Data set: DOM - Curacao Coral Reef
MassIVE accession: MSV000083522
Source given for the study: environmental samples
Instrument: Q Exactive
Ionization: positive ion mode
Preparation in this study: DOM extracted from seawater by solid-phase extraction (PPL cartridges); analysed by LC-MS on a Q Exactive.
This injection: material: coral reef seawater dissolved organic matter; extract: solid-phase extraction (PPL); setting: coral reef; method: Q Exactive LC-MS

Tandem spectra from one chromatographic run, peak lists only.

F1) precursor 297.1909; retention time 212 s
intense, over 50%: 89.060 167.070 173.096 187.112 215.107 233.079 233.116 261.113 279.133 280.118.

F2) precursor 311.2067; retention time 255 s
intense, over 50%: 143.107 187.112 190.123 205.086 219.101 247.096 275.129 293.145 294.134 311.203.

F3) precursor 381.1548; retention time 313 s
intense, over 50%: 271.133 289.143 299.128 317.138 345.133 363.145. moderate, 15 to 50%: 100.112 229.122 257.117 335.150.

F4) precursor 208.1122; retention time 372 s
intense, over 50%: 135.044. moderate, 15 to 50%: 208.112. faint, up to 15%: 100.076.

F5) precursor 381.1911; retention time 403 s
intense, over 50%: 299.164 303.159 317.175 345.170 363.182 381.186. moderate, 15 to 50%: 121.101 165.091 171.117 217.122.

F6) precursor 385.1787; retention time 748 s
intense, over 50%: 385.178. moderate, 15 to 50%: 324.326.

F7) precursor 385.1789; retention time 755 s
intense, over 50%: 385.179. moderate, 15 to 50%: 324.326. faint, up to 15%: 89.950 208.850 367.315.

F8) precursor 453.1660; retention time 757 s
intense, over 50%: 385.178. faint, up to 15%: 371.163.

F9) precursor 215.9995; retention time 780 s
intense, over 50%: 87.977 173.989.
